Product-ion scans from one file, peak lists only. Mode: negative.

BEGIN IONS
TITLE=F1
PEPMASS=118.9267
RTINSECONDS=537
101.924 146
118.926 999
END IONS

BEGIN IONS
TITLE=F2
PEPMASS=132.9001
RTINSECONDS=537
115.921 999
132.900 345
END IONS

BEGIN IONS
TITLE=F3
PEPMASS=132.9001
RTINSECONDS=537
115.921 999
132.900 214
END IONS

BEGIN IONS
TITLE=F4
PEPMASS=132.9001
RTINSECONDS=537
115.921 999
132.900 307
END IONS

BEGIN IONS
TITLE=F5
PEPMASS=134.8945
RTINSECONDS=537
101.981 174
124.001 23
124.997 82
132.868 63
132.900 47
134.895 999
END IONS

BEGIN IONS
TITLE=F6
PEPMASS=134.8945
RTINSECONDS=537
99.925 17
134.894 999
END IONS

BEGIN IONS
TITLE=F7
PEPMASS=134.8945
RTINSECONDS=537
99.926 17
134.894 999
END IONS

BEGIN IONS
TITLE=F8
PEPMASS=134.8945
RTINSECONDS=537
99.926 18
117.918 8
134.895 999
END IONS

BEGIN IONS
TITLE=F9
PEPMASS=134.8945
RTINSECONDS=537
99.926 17
134.895 999
END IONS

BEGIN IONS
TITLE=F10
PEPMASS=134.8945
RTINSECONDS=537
99.926 17
117.918 7
134.895 999
END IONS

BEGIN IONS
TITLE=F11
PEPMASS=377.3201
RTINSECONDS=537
57.070 17
69.070 95
83.086 27
149.132 21
157.101 128
159.117 97
171.117 27
251.179 23
253.195 24
377.320 999
END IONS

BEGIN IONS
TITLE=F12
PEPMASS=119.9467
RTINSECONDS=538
61.988 999
END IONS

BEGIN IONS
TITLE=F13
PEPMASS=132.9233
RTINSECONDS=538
115.921 999
132.923 93
END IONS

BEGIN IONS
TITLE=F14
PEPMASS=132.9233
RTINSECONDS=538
115.921 999
132.923 103
END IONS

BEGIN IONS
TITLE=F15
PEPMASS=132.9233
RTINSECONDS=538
115.921 999
132.923 93
END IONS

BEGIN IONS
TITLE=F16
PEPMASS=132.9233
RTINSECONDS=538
115.921 999
132.923 94
END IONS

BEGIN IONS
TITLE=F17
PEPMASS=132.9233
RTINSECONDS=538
115.921 999
132.923 99
END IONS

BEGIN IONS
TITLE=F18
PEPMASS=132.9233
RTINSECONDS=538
115.921 999
132.923 97
END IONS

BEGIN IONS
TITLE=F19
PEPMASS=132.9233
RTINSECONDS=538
115.921 999
132.923 95
END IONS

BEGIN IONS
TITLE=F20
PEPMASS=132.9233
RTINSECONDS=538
115.921 999
132.923 101
END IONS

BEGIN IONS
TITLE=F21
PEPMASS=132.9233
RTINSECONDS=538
115.921 999
132.923 94
END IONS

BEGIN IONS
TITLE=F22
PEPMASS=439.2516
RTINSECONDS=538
101.981 460
129.976 250
146.966 999
439.252 326
END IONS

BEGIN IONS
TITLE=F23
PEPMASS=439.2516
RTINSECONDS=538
99.926 181
115.921 114
116.929 261
439.252 999
END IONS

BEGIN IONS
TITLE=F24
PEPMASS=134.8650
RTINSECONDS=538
99.926 339
134.865 999
END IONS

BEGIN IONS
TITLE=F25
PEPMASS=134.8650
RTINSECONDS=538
99.926 154
117.918 96
134.866 999
END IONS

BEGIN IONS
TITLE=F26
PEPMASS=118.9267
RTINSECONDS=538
101.924 150
118.926 999
END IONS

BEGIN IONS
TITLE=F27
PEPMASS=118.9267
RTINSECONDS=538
101.924 153
118.926 999
END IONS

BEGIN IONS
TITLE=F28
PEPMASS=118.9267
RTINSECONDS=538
101.924 157
118.926 999
END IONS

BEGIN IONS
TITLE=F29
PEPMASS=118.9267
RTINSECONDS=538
101.924 143
118.926 999
END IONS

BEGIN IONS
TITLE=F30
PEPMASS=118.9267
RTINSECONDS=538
101.924 154
118.926 999
END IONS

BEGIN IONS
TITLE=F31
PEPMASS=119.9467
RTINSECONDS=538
115.945 101
116.950 72
119.947 999
END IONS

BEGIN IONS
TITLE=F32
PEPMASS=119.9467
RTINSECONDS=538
61.988 999
END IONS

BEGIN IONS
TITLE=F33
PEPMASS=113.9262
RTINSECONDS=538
97.931 212
113.926 999
END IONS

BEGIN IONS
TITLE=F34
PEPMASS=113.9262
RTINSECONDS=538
68.995 10
69.999 11
97.931 210
113.926 999
END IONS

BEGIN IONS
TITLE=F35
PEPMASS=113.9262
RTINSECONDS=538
68.995 12
69.999 12
97.931 199
113.926 999
END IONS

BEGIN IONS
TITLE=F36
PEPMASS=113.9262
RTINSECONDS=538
68.995 16
69.999 18
97.931 201
113.926 999
END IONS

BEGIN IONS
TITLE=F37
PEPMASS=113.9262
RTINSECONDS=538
68.995 26
69.999 23
97.931 204
113.926 999
END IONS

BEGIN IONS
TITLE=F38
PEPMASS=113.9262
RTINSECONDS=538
68.995 21
69.999 20
97.931 197
113.926 999
END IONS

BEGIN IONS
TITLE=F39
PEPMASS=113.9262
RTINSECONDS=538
68.995 40
69.999 37
97.931 199
113.926 999
END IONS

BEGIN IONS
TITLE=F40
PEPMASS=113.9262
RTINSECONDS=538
68.995 31
69.999 29
97.931 200
113.926 999
END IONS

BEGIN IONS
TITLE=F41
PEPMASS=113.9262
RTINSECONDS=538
68.995 22
69.999 23
97.931 200
113.926 999
END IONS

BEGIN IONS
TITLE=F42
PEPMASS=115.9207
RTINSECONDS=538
99.926 204
115.921 999
END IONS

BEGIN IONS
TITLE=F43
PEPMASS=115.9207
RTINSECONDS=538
99.926 209
115.921 999
END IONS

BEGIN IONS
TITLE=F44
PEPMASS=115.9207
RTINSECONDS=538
99.926 201
115.921 999
END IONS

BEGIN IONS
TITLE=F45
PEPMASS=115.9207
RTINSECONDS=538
99.926 203
115.921 999
END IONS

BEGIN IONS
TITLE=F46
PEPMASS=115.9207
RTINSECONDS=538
99.926 204
115.920 999
END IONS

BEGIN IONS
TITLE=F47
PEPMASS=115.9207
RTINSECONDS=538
99.926 209
115.921 999
END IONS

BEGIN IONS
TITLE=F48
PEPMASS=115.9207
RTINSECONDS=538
99.926 207
115.921 999
END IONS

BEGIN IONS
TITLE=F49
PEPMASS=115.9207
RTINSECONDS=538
99.926 206
115.921 999
END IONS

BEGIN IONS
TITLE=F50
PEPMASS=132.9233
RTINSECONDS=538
115.921 999
132.923 97
END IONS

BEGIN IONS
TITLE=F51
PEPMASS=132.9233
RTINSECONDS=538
115.921 999
132.923 99
END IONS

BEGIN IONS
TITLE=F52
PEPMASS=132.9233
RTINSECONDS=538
115.921 999
132.923 97
END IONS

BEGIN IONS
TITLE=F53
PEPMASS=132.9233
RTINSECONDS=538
115.921 999
132.923 97
END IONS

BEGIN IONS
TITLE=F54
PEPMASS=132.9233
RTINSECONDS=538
115.921 999
132.923 97
END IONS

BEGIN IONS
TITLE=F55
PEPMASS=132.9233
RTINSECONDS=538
115.921 999
132.923 98
END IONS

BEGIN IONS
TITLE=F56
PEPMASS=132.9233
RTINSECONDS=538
115.921 999
132.923 99
END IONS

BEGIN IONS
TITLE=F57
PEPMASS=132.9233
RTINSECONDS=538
115.921 999
132.923 96
END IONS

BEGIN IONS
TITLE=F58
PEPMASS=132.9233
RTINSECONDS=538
115.921 999
132.923 97
END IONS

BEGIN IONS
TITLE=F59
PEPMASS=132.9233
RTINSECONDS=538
115.921 999
132.923 97
END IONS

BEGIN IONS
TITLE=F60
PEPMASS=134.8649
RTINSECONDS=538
99.926 194
117.918 78
134.866 999
END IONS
